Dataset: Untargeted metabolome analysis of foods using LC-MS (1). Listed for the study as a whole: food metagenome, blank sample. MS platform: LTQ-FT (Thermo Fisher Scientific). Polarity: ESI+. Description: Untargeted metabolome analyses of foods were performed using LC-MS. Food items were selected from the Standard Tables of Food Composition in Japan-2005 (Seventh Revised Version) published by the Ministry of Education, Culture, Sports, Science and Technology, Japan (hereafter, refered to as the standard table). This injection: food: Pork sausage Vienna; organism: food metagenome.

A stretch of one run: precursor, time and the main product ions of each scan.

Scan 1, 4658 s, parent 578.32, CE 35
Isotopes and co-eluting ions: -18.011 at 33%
s (50-100%): 290.310 289.239 | m (15-50%): 568.679 291.172 288.214 | w (0-15%): 569.297 561.493 560.350 550.150 534.486 532.080 531.468 517.512 505.801 493.068 481.200 443.214 417.920 393.281 364.144 326.404 177.052

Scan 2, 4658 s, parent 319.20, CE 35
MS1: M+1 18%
s (50-100%): 301.350 288.361 | m (15-50%): 313.257 262.301 261.284 259.129 249.063 225.244 | w (0-15%): 317.316 304.078 297.356 277.289 258.083 207.176 195.022 190.883 177.034 114.148

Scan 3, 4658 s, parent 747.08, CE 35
s (50-100%): 729.309 633.329 | m (15-50%): 730.489 701.261 699.593 689.395 688.385 636.725 615.720 597.035 595.569 583.438 559.368 535.154 460.684 459.812 407.295 354.689 | w (0-15%): 715.495 685.407 668.464 648.969 531.921 479.453 465.469 441.271 416.124 399.249

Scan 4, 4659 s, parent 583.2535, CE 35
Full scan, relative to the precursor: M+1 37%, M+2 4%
s (50-100%): 568.314 565.331 | m (15-50%): 569.387 | w (0-15%): 566.352 554.251 553.357 550.485 548.325 547.567 539.465 538.551 537.450 524.383 523.376 522.282 510.345 495.247 415.335 402.256 352.178 343.227 297.255

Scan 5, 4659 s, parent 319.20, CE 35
s (50-100%): 301.252 288.190 | m (15-50%): 191.035 151.177 | w (0-15%): 291.263 139.106

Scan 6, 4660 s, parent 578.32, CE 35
s (50-100%): 290.288 289.281 288.286 | m (15-50%): 291.274 | w (0-15%): 569.462 568.762 562.422 560.301 559.510 551.678 547.904 542.522 536.028 519.260 505.318 503.866 485.025 447.187 441.339 420.298 398.385 341.234 293.741 220.279

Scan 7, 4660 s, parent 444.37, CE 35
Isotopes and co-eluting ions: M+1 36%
s (50-100%): 385.265 367.316 283.089 265.218 247.064 | m (15-50%): 297.188 269.191 156.933 144.971 144.025 | w (0-15%): 395.020 383.281 372.409 365.995 331.402 325.240 311.024 266.181 255.137 213.087 209.088 198.983 191.246 181.038 177.107 153.144 149.020 135.053

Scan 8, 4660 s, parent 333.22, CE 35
s (50-100%): 288.252 | w (0-15%): 315.338 301.255 291.329 273.012 235.141 231.101 201.041

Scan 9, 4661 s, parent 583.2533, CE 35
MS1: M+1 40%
s (50-100%): 568.340 565.359 | m (15-50%): 402.282 | w (0-15%): 569.393 566.397 554.406 553.348 551.438 550.359 548.344 547.419 539.475 537.286 524.326 523.458 522.545 510.371 509.657 415.292 403.392 384.332 352.362 343.374 297.302

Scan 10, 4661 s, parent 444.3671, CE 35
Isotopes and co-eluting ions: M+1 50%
s (50-100%): 385.268 367.187 283.070 265.263 247.235 145.041 | m (15-50%): 426.433 311.388 297.234 269.235 254.859 241.243 167.154 162.959 149.183 | w (0-15%): 416.410 398.271 330.016 325.380 313.056 289.057 195.157 181.008 177.088 171.180 152.976 144.168 138.987

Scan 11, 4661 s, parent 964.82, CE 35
s (50-100%): 677.211 676.373 | m (15-50%): 918.340 898.450 866.765 856.362 819.535 720.234 389.163 | w (0-15%): 946.215 932.330 928.048 905.445 890.285 887.696 786.539 773.335 769.736 708.953 675.056 659.195 622.330 592.413 507.114 489.330 429.043 390.196

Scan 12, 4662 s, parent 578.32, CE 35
s (50-100%): 290.212 289.201 | m (15-50%): 569.699 568.854 291.237 288.206 | w (0-15%): 561.305 560.392 559.353 551.144 548.307 542.184 520.377 519.307 515.391 502.282 492.422 465.478 433.669 413.035 398.158 388.062 344.371 338.711 277.315 273.188 245.269 232.738

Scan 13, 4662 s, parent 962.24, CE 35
s (50-100%): 950.006 673.224 | m (15-50%): 943.948 819.932 637.599 621.422 381.944

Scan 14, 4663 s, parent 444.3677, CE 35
s (50-100%): 385.333 367.179 265.212 247.264 145.003 | m (15-50%): 311.326 283.350 282.738 269.214 255.266 | w (0-15%): 436.173 430.413 426.040 415.993 389.354 341.991 297.294 227.170 209.047 203.908 191.103 181.103 176.984 167.150 163.175 156.998 153.200 135.003

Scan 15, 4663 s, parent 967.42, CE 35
s (50-100%): 854.343 836.085 822.926 687.083 | m (15-50%): 950.682 949.449 677.105 569.598

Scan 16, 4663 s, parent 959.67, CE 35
s (50-100%): 941.344 915.880 | m (15-50%): 927.283 873.109 783.276 771.636 731.959 545.567 | w (0-15%): 923.995 913.707 702.906 652.673 578.724

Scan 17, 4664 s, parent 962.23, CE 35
s (50-100%): 553.307 | m (15-50%): 925.422 918.327 901.599 896.554 873.762 674.154 495.222 | w (0-15%): 917.408 916.042 904.487 902.968 820.138 813.081 752.098 734.738 711.939 675.026 602.146 596.788 472.943

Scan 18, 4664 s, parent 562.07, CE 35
s (50-100%): 543.848 | m (15-50%): 529.318 526.086 487.856 449.137 448.168 437.211 408.399 367.361 354.318 333.279 275.136 167.017 | w (0-15%): 535.033 497.417 468.019 431.716 425.450 420.374 363.347

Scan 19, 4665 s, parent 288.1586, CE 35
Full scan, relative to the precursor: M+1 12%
s (50-100%): 134.958 | m (15-50%): 202.965 161.035 135.912 | w (0-15%): 271.282 270.216 204.058 176.016 175.032 173.035 166.084 162.075 153.096 151.967 144.931 140.112 138.009 130.960 116.844 111.904 99.060 98.065 87.036 85.986

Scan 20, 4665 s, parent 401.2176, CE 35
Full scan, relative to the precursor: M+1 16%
s (50-100%): 288.187 | w (0-15%): 383.404 369.279 113.956

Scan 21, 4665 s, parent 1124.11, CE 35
s (50-100%): 969.651 | m (15-50%): 943.445 927.763 829.325 779.901 405.168 302.319 | w (0-15%): 1086.768 761.621

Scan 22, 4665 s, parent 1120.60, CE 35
s (50-100%): 990.257 | m (15-50%): 365.984

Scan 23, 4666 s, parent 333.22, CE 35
s (50-100%): 288.271 | m (15-50%): 315.253 | w (0-15%): 305.303 301.294 290.338 283.204 275.182 256.857 237.148 234.074 179.107 176.868 166.844

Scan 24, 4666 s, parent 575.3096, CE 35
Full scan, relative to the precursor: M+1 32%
s (50-100%): 288.195

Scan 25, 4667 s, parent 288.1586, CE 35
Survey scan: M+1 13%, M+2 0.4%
s (50-100%): 134.961 | m (15-50%): 203.017 160.955 135.972 86.016 | w (0-15%): 271.266 270.099 204.015 188.079 187.106 176.018 175.048 172.973 167.145 162.001 153.034 151.987 145.939 145.009 139.953 137.978 131.914 130.988 116.916 112.949 111.985 97.997 87.021

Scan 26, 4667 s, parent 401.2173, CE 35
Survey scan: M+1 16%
s (50-100%): 288.300 | w (0-15%): 341.377 114.029

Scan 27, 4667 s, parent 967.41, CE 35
s (50-100%): 908.310 680.052 296.971 | m (15-50%): 949.378 948.759 947.361 923.009 893.435 870.563 852.353 834.674 737.209 660.798 613.989 | w (0-15%): 950.971 898.378 855.435 649.183 510.985 494.188 391.282

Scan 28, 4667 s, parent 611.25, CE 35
s (50-100%): 386.333 | m (15-50%): 593.203 430.130 404.323 | w (0-15%): 583.393 575.444 476.496 474.954 463.068 387.367 371.143 358.287 344.384 288.301

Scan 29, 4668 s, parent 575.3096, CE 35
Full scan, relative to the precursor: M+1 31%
s (50-100%): 288.180

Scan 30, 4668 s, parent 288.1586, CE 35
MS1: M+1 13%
s (50-100%): 134.952 | m (15-50%): 203.048 161.084 135.969 | w (0-15%): 271.225 270.233 204.119 176.104 174.986 174.098 173.061 166.031 162.036 153.164 145.002 140.086 138.034 112.056 97.888 87.051 85.898

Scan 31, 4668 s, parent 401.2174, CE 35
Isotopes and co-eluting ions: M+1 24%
s (50-100%): 288.203 | w (0-15%): 382.517 114.034

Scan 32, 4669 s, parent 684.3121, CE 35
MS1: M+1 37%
s (50-100%): 397.232 | w (0-15%): 666.585 665.714 647.769 545.765 396.010 350.286 310.166 265.207

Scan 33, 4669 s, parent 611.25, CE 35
s (50-100%): 386.213 | m (15-50%): 593.172 404.284 | w (0-15%): 583.217 552.069 549.578 476.334 430.180 387.437 371.286 288.323

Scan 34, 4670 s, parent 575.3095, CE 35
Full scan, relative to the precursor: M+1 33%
s (50-100%): 288.191

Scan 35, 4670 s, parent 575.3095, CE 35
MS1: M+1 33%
s (50-100%): 288.165 | w (0-15%): 566.970 289.272

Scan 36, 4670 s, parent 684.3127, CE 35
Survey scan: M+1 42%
s (50-100%): 397.221 | w (0-15%): 665.437 648.249 369.173 310.161

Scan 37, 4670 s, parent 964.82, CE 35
s (50-100%): 939.281 677.309 445.122 | m (15-50%): 946.460 918.171 916.107 767.164 676.671 649.458 521.294 507.449 389.295 | w (0-15%): 947.096 813.736 574.672

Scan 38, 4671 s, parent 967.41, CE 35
s (50-100%): 946.023 934.818 923.542 921.480 920.445 850.033 498.746 | m (15-50%): 938.230 911.173 883.546 817.059 790.631 766.950 689.587 679.362 655.079 641.633 635.544 367.149 362.352 | w (0-15%): 909.342 893.553 882.520 777.997 669.317 625.484 354.215

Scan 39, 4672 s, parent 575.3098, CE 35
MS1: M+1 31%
s (50-100%): 288.208 | w (0-15%): 289.280

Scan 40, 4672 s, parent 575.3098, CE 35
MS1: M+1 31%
s (50-100%): 290.214 289.256 288.216 | w (0-15%): 567.792 560.537 559.210 549.170 531.007 526.127 490.654 458.779 447.433 363.308 293.242 278.770

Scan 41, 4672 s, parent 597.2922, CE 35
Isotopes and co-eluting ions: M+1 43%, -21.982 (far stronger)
s (50-100%): 310.265 | w (0-15%): 579.366 578.610 569.376

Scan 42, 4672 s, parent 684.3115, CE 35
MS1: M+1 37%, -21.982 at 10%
s (50-100%): 397.234 | w (0-15%): 666.492 665.635 593.488 369.170 310.275

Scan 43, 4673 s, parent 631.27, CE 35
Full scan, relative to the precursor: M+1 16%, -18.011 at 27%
s (50-100%): 613.283 599.402 581.356 | m (15-50%): 612.624 | w (0-15%): 598.769 595.234 587.257 546.235 531.479 523.295 443.439 433.919 432.305 429.657 416.206

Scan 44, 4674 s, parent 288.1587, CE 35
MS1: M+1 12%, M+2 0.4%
s (50-100%): 203.015 135.001 | m (15-50%): 161.101 85.946 | w (0-15%): 270.235 258.269 199.031 187.100 185.096 175.063 173.032 169.888 166.052 153.109 144.979 137.970 130.974 112.035 97.924

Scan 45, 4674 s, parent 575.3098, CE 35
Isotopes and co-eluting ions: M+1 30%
s (50-100%): 288.177 | w (0-15%): 289.275

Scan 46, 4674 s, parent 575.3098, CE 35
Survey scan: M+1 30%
s (50-100%): 290.266 289.166 288.215 | w (0-15%): 560.530 559.450 558.721 549.826 545.646 535.522 531.265 523.615 515.525 436.403 383.018 382.393 364.763 329.252 320.359 309.242 279.259 264.806 202.977

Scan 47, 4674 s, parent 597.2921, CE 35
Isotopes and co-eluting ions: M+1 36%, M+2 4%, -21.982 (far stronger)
s (50-100%): 310.144 | w (0-15%): 579.368 561.546

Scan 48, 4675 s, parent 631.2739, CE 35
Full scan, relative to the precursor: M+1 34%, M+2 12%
s (50-100%): 613.206 599.261 581.300 | w (0-15%): 614.044 612.530 597.339 595.345 572.547 563.430 478.577 434.409 432.290 416.279

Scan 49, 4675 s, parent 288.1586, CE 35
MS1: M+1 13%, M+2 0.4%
s (50-100%): 134.920 | m (15-50%): 203.037 160.987 86.030 | w (0-15%): 270.333 258.029 205.169 175.115 173.142 166.083 153.115 144.952 140.050 138.089 131.004 112.037 98.061

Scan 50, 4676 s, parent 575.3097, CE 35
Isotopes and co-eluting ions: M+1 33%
s (50-100%): 290.227 289.199 288.189 | w (0-15%): 568.015 560.708 559.534 549.031 512.524 492.558 464.163 422.457 415.236 373.183 327.133 167.076

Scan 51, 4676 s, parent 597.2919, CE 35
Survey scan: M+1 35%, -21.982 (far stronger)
s (50-100%): 310.183 | w (0-15%): 580.311 579.318 569.426 568.540 562.090 555.195 453.527 443.293 263.145
